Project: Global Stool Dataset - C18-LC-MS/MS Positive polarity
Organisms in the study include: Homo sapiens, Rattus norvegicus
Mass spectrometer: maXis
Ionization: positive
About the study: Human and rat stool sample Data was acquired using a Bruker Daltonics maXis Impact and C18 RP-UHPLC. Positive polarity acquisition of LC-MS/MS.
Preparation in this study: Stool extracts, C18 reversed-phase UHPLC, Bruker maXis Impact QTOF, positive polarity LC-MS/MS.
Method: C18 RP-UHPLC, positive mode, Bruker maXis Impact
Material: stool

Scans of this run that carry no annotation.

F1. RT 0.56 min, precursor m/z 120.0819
mass;rel_int
57.037;4
65.046;4
73.059;6
89.077;4
91.056;19
92.058;10
93.056;4
94.075;4
102.049;11
103.054;100
104.056;23
117.057;8
118.064;19
120.079;13

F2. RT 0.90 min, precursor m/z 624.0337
mass;rel_int
393.969;4
413.979;3
415.970;2
455.985;3
475.992;3
477.990;5
540.006;14
558.016;5
622.029;100
624.031;3

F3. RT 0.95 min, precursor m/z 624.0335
mass;rel_int
331.951;2
393.969;4
413.977;3
455.985;3
475.993;3
477.988;6
540.005;13
558.015;5
622.029;100
624.034;3

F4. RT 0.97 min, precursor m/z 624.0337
mass;rel_int
331.954;2
393.969;3
415.973;2
455.988;3
475.992;3
477.988;5
540.005;16
558.014;5
622.029;100
624.033;2

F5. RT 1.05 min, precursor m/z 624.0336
mass;rel_int
393.969;3
413.978;2
415.971;3
455.988;2
475.991;4
477.989;6
540.005;15
558.016;4
622.029;100
624.031;3

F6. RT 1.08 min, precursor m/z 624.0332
mass;rel_int
351.958;2
393.968;3
413.975;2
455.985;4
475.992;3
477.989;5
540.006;13
558.014;4
622.028;100
624.032;3

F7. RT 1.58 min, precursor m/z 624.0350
mass;rel_int
393.969;4
413.975;3
415.972;3
455.986;3
475.992;4
477.989;6
540.007;14
558.016;5
622.029;100
624.035;2

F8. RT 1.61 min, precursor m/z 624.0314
mass;rel_int
393.972;4
413.977;3
415.971;2
455.988;3
475.993;3
477.989;5
540.005;13
541.006;2
558.016;4
622.029;100

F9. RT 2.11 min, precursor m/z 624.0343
mass;rel_int
331.956;2
393.971;3
413.977;2
415.972;3
455.986;3
475.992;5
477.988;6
540.005;16
558.014;6
622.029;100
624.033;2

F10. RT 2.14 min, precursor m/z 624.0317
mass;rel_int
331.954;2
393.972;3
413.977;2
455.987;4
475.991;4
477.990;6
540.005;16
558.015;6
622.029;100
624.034;2

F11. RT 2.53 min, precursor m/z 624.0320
mass;rel_int
393.970;3
413.977;2
415.971;3
455.986;4
475.992;3
477.988;5
540.006;16
558.016;4
622.029;100
624.032;3

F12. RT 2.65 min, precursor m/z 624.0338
mass;rel_int
289.942;2
331.953;3
393.970;4
413.976;3
415.971;3
455.986;4
475.992;3
477.987;5
540.005;16
541.008;2
558.015;7
622.029;100
624.032;3

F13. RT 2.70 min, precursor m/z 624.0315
mass;rel_int
331.954;2
393.970;4
413.976;3
455.985;4
475.992;4
477.989;6
540.005;12
558.016;4
622.028;100
624.036;3

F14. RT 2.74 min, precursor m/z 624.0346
mass;rel_int
351.956;2
393.970;4
455.987;2
475.992;3
477.989;7
540.005;15
541.005;2
558.016;6
622.029;100
624.032;3

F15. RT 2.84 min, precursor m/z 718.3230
mass;rel_int
171.074;21
201.123;48
213.085;36
225.126;16
230.125;16
299.140;18
301.142;17
302.135;100
302.173;23
303.135;25
399.184;28
400.223;24
403.177;47
718.320;19

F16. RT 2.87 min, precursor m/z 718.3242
mass;rel_int
185.089;7
201.122;33
213.086;19
213.124;6
229.116;8
298.140;12
302.133;100
303.139;14
304.143;6
399.189;7
403.187;14
464.176;7
496.239;6
504.067;5

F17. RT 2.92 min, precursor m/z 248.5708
mass;rel_int
106.030;14
110.069;4
115.957;8
120.082;7
124.039;100
125.039;10
135.087;4
166.046;4
167.054;5
192.968;4
200.898;4
202.085;5
215.027;4
222.148;5

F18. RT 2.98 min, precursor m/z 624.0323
mass;rel_int
331.955;2
393.970;3
413.978;3
415.973;3
455.986;2
475.992;3
477.989;6
540.005;13
558.017;5
622.029;100
624.032;3

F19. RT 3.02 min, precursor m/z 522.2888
mass;rel_int
129.102;35
141.101;23
157.096;33
169.094;21
185.091;34
185.163;100
201.124;25
213.159;48
216.090;26
226.114;37
284.122;38
371.150;40
372.695;37
416.214;32

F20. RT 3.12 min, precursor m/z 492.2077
mass;rel_int
120.078;25
155.119;33
185.093;26
212.177;28
225.090;39
263.139;100
264.142;24
268.089;25
350.184;23
368.178;24
421.212;41
452.260;28
466.271;67
478.272;34

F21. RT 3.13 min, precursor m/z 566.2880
mass;rel_int
110.072;30
126.056;100
132.084;19
136.076;18
138.051;26
171.148;21
199.146;21
204.088;30
223.155;27
234.135;21
330.110;19
373.123;49
415.137;24
480.205;20

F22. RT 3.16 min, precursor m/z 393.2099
mass;rel_int
114.058;14
116.070;16
120.080;13
183.113;18
185.053;12
212.099;13
218.113;13
227.099;12
230.092;12
231.114;13
273.122;14
309.154;13
347.182;12
393.208;100

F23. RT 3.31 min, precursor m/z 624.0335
mass;rel_int
331.954;2
393.968;2
413.978;2
455.985;3
475.995;4
477.985;7
540.005;13
558.016;4
622.028;100
624.031;2

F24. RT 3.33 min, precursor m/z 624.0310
mass;rel_int
331.952;3
351.959;3
393.969;2
455.986;2
475.995;2
477.986;6
540.005;12
541.007;2
558.015;4
622.029;100

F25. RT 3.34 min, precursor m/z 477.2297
mass;rel_int
110.072;8
115.077;6
136.074;12
142.082;6
159.092;8
173.130;9
187.106;8
201.123;11
240.131;6
257.123;8
312.139;6
351.122;7
404.875;6
477.230;100

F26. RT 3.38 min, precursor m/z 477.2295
mass;rel_int
110.071;15
145.112;7
156.072;9
169.131;13
187.105;7
197.126;7
215.140;10
233.135;11
235.149;7
339.212;7
346.130;9
358.664;7
445.117;7
477.229;100

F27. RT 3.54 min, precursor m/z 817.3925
mass;rel_int
201.124;18
213.086;27
229.119;13
284.122;28
298.139;23
383.190;11
399.152;10
399.184;15
401.203;100
402.204;21
502.247;10
553.254;10
700.317;10
817.394;9

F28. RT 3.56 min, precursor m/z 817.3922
mass;rel_int
171.074;15
201.124;14
213.088;15
229.117;23
284.123;23
298.137;22
383.192;11
399.184;16
401.201;100
402.204;21
403.206;10
440.247;22
683.310;12
817.385;15

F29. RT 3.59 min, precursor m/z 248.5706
mass;rel_int
106.029;16
108.123;2
109.028;2
115.058;2
115.959;4
122.024;3
124.039;100
125.043;11
130.020;3
156.011;2
157.083;2
189.043;4
191.067;3
233.063;3

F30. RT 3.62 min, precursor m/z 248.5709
mass;rel_int
80.002;7
106.029;13
124.039;100
125.042;23
133.968;8
136.047;6
137.995;6
150.131;6
153.026;8
155.083;5
172.083;6
185.076;6
203.061;6
232.165;6

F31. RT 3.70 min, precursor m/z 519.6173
mass;rel_int
120.079;73
129.101;100
157.095;50
157.139;45
159.090;98
169.101;47
185.164;99
187.084;44
201.123;57
213.159;52
215.138;60
216.094;54
244.128;44
363.173;44

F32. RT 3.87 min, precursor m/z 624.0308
mass;rel_int
351.960;2
393.969;3
413.977;3
415.972;2
455.987;3
475.994;4
477.988;6
540.004;14
558.016;5
622.029;100
624.034;3

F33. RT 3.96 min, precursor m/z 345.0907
mass;rel_int
94.063;4
120.080;4
122.060;100
123.064;12
142.066;3
147.051;3
148.044;3
175.038;5
181.130;3
193.053;4
207.986;3
250.165;3
272.056;3
345.089;56

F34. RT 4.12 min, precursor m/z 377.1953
mass;rel_int
120.082;99
130.066;60
141.104;61
165.008;78
217.105;65
217.138;66
229.151;64
263.141;93
279.172;68
309.148;69
331.169;62
336.170;95
374.690;100
375.181;96

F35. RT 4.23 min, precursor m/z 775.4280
mass;rel_int
59.971;2
172.109;2
208.060;2
245.116;2
267.131;1
326.208;2
400.166;2
483.129;1
511.381;2
597.861;2
644.037;1
686.169;1
705.628;2
775.430;100

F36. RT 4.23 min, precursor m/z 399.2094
mass;rel_int
180.099;21
189.042;31
233.070;26
263.089;23
281.090;26
285.103;22
287.060;21
305.147;21
361.181;21
394.206;23
396.205;28
396.702;39
397.199;40
399.208;100

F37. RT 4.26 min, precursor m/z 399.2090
mass;rel_int
149.100;50
154.060;61
173.084;71
180.103;60
182.073;47
213.131;46
251.774;46
286.151;46
313.095;58
393.215;51
396.702;69
397.200;49
397.696;46
399.210;100

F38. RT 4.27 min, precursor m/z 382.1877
mass;rel_int
105.076;60
151.065;48
152.073;55
180.102;51
198.006;66
261.161;48
263.126;62
295.194;66
313.205;51
331.170;57
347.177;100
349.178;65
355.052;55
382.189;78

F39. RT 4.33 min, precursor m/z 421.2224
mass;rel_int
124.042;10
130.105;10
169.137;10
180.103;15
189.039;15
230.120;9
301.156;17
302.166;9
305.154;9
361.185;10
418.213;23
418.718;14
419.221;20
421.223;100

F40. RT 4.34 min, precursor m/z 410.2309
mass;rel_int
110.071;72
133.086;88
134.090;51
177.111;49
261.128;71
303.146;48
306.159;51
317.152;82
339.225;44
349.184;73
351.187;42
361.185;100
393.205;81
405.208;77

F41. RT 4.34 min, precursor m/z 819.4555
mass;rel_int
116.071;3
129.106;3
131.085;3
140.071;3
164.069;3
180.102;3
337.688;3
391.096;3
546.569;3
551.110;3
554.432;3
610.447;3
662.688;3
819.455;100

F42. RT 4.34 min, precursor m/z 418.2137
mass;rel_int
110.070;18
120.083;20
124.075;20
145.017;16
180.102;18
189.074;20
251.079;20
321.122;19
321.168;16
339.191;17
393.210;18
396.200;21
405.210;21
418.216;100

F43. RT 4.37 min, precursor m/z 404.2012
mass;rel_int
112.050;13
154.053;14
181.010;14
207.050;14
225.094;13
228.053;13
258.096;13
271.099;17
277.089;15
305.208;14
331.167;14
391.189;15
401.699;16
404.200;100

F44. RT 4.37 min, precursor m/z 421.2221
mass;rel_int
138.093;39
154.058;39
166.082;41
180.099;71
184.093;26
193.093;34
294.156;42
295.195;30
301.154;40
313.197;32
319.157;33
331.212;29
418.209;39
421.222;100

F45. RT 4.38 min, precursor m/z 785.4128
mass;rel_int
106.023;3
126.066;3
171.119;5
183.145;4
299.174;4
306.146;3
312.185;3
334.943;3
393.218;3
402.073;3
473.105;3
622.026;3
635.064;3
785.414;100

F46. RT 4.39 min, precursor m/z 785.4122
mass;rel_int
125.059;6
133.084;6
180.102;7
187.139;6
300.101;7
314.997;7
336.137;7
391.415;7
425.149;7
444.744;6
503.709;6
578.626;6
706.409;6
785.414;100

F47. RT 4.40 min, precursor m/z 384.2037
mass;rel_int
133.084;37
165.130;20
166.089;27
176.109;21
188.111;20
227.033;22
251.083;27
277.095;24
279.147;20
281.085;25
295.191;20
313.202;30
361.251;24
384.200;100

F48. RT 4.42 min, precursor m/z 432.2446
mass;rel_int
120.079;37
129.102;33
132.084;45
133.085;100
159.089;27
177.111;30
217.103;61
305.151;63
317.155;35
349.181;49
361.186;55
393.208;97
405.217;46
406.213;27

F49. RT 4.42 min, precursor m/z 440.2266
mass;rel_int
133.088;9
189.041;12
233.068;13
261.131;10
263.081;8
277.098;9
349.187;10
351.129;10
361.181;8
362.185;9
393.211;18
405.210;20
418.208;14
440.227;100

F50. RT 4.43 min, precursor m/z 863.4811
mass;rel_int
134.093;5
164.062;4
236.104;4
369.167;6
439.982;5
445.194;6
469.122;5
472.560;5
587.072;5
634.328;5
645.061;5
680.547;5
694.746;6
863.480;100

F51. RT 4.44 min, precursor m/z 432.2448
mass;rel_int
120.081;44
126.091;46
133.085;69
159.091;37
177.137;36
180.100;38
203.115;47
217.102;38
223.153;38
305.160;60
349.186;55
361.182;69
393.205;100
405.210;77

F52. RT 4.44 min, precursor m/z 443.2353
mass;rel_int
120.077;19
171.143;22
231.085;20
233.072;19
261.131;32
263.082;25
284.148;26
299.136;24
331.171;19
342.251;22
393.205;23
440.228;39
440.732;25
443.232;100

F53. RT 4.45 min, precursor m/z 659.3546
mass;rel_int
120.081;22
157.060;46
171.113;18
175.073;30
203.062;19
226.153;25
228.097;45
229.155;100
230.155;22
246.109;27
268.128;29
286.137;22
472.292;22
559.317;19

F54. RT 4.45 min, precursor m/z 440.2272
mass;rel_int
124.076;29
133.084;15
180.107;16
208.100;17
219.063;20
299.149;22
312.154;16
316.142;18
317.149;19
331.214;19
349.188;18
393.213;20
418.212;21
440.227;100

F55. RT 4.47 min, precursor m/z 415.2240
mass;rel_int
99.042;89
130.067;64
132.081;58
136.074;82
159.090;100
170.060;50
177.110;51
180.103;53
239.122;60
305.156;68
347.165;66
375.197;100
391.189;49
393.207;87

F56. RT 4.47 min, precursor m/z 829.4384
mass;rel_int
113.058;4
133.083;4
274.122;4
279.077;4
364.041;4
433.150;4
498.936;4
534.976;4
562.087;4
607.273;4
673.524;4
689.120;6
808.448;4
829.440;100

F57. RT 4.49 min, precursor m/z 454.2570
mass;rel_int
101.058;51
133.085;71
177.112;36
189.110;31
203.053;32
261.129;39
305.158;43
349.181;82
393.207;89
394.214;34
405.209;55
437.238;100
438.228;34
449.231;68

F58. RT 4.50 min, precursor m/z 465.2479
mass;rel_int
163.025;6
233.069;6
277.098;6
321.127;5
349.182;5
361.182;13
393.211;7
405.205;6
437.232;6
449.232;6
462.242;34
462.740;24
463.248;6
465.246;100

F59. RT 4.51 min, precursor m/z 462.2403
mass;rel_int
133.085;12
177.109;11
189.045;11
233.068;14
277.096;24
305.158;20
317.155;11
349.184;18
361.182;15
393.210;21
405.205;15
440.727;12
449.232;13
462.240;100

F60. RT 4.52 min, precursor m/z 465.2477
mass;rel_int
136.072;17
159.092;12
161.066;16
193.061;13
217.111;15
305.155;24
361.185;13
405.201;12
437.237;14
449.230;14
462.236;83
462.738;30
463.254;14
465.248;100

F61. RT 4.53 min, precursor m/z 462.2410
mass;rel_int
120.082;22
136.070;20
207.061;20
208.103;19
233.068;26
305.151;18
308.109;21
349.188;32
365.143;26
393.211;32
437.233;24
440.228;23
449.232;19
462.241;100

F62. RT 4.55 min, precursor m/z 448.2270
mass;rel_int
124.039;12
124.079;8
158.063;12
180.096;10
252.080;12
274.059;9
290.106;9
295.191;10
303.182;14
349.174;11
393.213;9
424.217;8
446.221;14
448.226;100

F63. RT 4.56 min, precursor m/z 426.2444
mass;rel_int
111.049;47
137.113;19
144.077;18
155.068;26
166.086;32
177.110;20
180.102;100
187.147;20
189.043;20
233.066;24
303.168;21
332.224;20
333.192;20
410.184;18

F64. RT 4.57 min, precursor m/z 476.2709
mass;rel_int
120.079;25
133.087;18
145.085;18
177.110;12
229.153;100
230.158;23
261.132;13
305.157;21
349.182;25
357.122;11
393.209;24
405.210;12
437.237;21
449.235;14

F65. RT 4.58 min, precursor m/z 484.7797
mass;rel_int
133.086;81
197.125;57
206.114;49
233.066;60
237.061;64
277.180;45
305.156;45
336.223;51
349.183;100
393.206;95
405.210;55
462.239;72
462.742;52
481.258;93

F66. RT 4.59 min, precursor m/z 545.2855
mass;rel_int
110.070;17
171.117;14
177.111;16
180.100;13
201.122;13
218.096;14
305.158;19
349.179;24
420.212;17
520.771;15
542.275;57
542.784;36
543.282;41
545.283;100

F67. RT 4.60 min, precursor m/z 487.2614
mass;rel_int
120.081;23
133.088;22
183.115;15
201.123;15
303.093;16
305.160;20
393.211;14
437.234;19
449.237;16
450.232;22
484.258;52
484.756;42
485.758;16
487.263;100

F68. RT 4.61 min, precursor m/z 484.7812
mass;rel_int
110.071;91
156.075;75
177.108;100
180.097;73
206.113;75
215.146;73
216.189;69
245.189;61
333.152;84
343.170;86
349.181;79
405.209;63
437.230;62
462.257;61

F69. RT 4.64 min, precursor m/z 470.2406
mass;rel_int
99.040;13
120.078;16
133.085;11
136.079;15
163.094;10
204.000;9
241.056;10
328.103;16
346.113;27
347.110;11
357.125;26
358.130;9
467.730;20
470.240;100

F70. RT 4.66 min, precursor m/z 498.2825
mass;rel_int
129.101;28
133.085;100
177.111;25
221.138;24
229.153;38
361.178;33
375.196;26
393.206;43
405.211;26
437.234;37
449.233;38
467.731;19
481.264;32
493.259;31

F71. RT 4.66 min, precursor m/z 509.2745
mass;rel_int
133.083;6
142.038;7
177.114;4
217.102;7
263.144;5
328.121;5
361.179;5
393.206;7
481.261;9
493.258;7
506.264;19
506.771;23
507.774;5
509.274;100

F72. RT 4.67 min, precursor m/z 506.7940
mass;rel_int
133.087;68
159.087;74
166.082;55
187.107;49
233.064;60
305.161;58
323.267;46
393.204;83
405.207;83
437.235;100
440.724;73
449.235;50
481.275;54
484.251;66

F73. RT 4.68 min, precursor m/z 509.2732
mass;rel_int
129.102;17
130.087;19
159.092;16
166.086;15
188.070;12
235.121;18
286.134;17
305.156;18
393.208;20
506.261;45
506.779;16
507.267;21
507.321;16
509.272;100

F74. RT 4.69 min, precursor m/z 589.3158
mass;rel_int
130.104;6
133.087;13
177.114;7
231.097;6
243.126;5
261.128;6
349.184;6
349.209;7
520.773;5
564.280;6
586.301;17
586.800;28
587.304;13
589.310;100

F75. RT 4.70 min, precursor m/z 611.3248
mass;rel_int
129.102;13
133.085;12
189.127;16
217.128;14
238.999;11
261.128;11
343.169;12
349.183;14
393.208;13
437.234;13
608.308;32
608.814;14
609.323;18
611.325;100

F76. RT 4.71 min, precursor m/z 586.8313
mass;rel_int
129.101;43
133.086;100
136.073;38
137.060;43
195.121;53
217.107;37
261.133;39
305.156;51
349.185;83
393.213;90
437.233;68
453.209;43
542.267;37
564.292;39

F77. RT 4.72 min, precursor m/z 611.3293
mass;rel_int
133.085;30
137.060;17
261.132;23
287.143;17
344.176;24
417.004;14
437.235;19
481.262;14
597.803;14
608.316;17
608.823;20
609.324;47
609.829;15
611.327;100

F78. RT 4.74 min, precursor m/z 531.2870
mass;rel_int
116.071;7
133.084;8
136.072;10
177.112;8
286.144;8
393.208;14
394.208;9
405.202;7
506.781;8
525.295;10
528.277;36
528.780;21
529.276;8
531.286;100

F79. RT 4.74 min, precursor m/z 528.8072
mass;rel_int
110.072;50
133.084;100
177.113;60
180.044;43
183.110;55
261.130;71
277.095;46
305.154;81
361.183;71
405.208;47
437.237;81
438.237;82
481.262;70
506.266;49

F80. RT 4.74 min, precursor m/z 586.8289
mass;rel_int
89.060;62
111.043;91
133.085;100
155.118;56
177.111;83
195.124;48
217.107;50
243.120;65
277.095;56
303.141;57
305.158;56
437.236;72
481.260;64
521.257;49

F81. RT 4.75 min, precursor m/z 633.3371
mass;rel_int
129.102;12
133.084;24
137.061;10
140.069;12
177.109;11
180.105;11
265.131;12
376.201;9
437.234;18
478.127;10
630.329;35
630.835;13
631.326;31
633.337;100

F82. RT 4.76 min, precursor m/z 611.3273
mass;rel_int
133.085;10
173.078;11
261.130;8
305.151;9
343.163;7
344.164;7
349.185;6
393.204;10
437.233;8
608.314;25
608.817;22
609.319;25
609.816;14
611.323;100

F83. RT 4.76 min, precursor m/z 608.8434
mass;rel_int
133.085;55
155.074;13
177.110;23
217.103;15
269.137;21
343.164;100
344.169;25
349.179;28
393.209;26
437.231;26
481.261;20
525.290;12
586.304;29
607.310;18

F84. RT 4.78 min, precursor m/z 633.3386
mass;rel_int
133.086;13
152.066;21
159.090;14
177.112;13
215.091;11
217.108;13
359.234;13
393.208;14
437.235;14
608.329;12
630.331;15
630.830;16
631.330;17
633.336;100

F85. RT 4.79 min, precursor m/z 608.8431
mass;rel_int
133.084;41
137.057;18
177.113;19
217.105;18
261.129;20
277.094;20
343.163;100
344.165;23
345.165;16
349.184;26
393.209;31
437.235;33
464.226;22
607.310;22

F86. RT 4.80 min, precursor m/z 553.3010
mass;rel_int
133.083;10
136.073;8
142.035;10
183.150;9
251.075;9
349.179;7
361.183;7
394.208;7
481.265;8
537.283;7
550.294;9
550.790;28
551.298;11
553.301;100

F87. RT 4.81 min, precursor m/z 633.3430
mass;rel_int
133.085;18
177.113;6
261.132;6
287.145;6
305.159;7
332.170;6
343.164;11
437.233;11
609.314;6
630.327;17
630.831;27
631.336;20
631.828;10
633.337;100

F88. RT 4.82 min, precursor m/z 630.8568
mass;rel_int
133.085;100
155.068;32
175.096;20
177.112;38
217.105;33
261.130;55
341.064;16
343.167;16
349.183;16
394.206;17
437.236;38
481.262;38
525.289;18
565.284;22

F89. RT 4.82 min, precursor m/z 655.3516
mass;rel_int
110.072;12
132.082;13
133.086;21
155.065;12
159.090;11
166.059;12
173.081;10
371.224;16
393.210;17
437.227;13
652.347;17
652.840;14
653.342;18
655.350;100

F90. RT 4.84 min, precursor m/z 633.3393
mass;rel_int
133.084;7
305.156;8
343.165;48
344.168;10
349.180;6
393.212;7
437.234;12
466.231;6
481.257;6
630.327;19
630.831;25
631.335;24
631.832;8
633.337;100

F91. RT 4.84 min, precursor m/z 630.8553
mass;rel_int
133.085;73
177.113;100
199.096;42
221.137;38
261.130;34
277.098;34
305.156;59
343.166;59
349.184;38
393.207;39
415.191;42
437.241;92
481.260;54
525.281;38
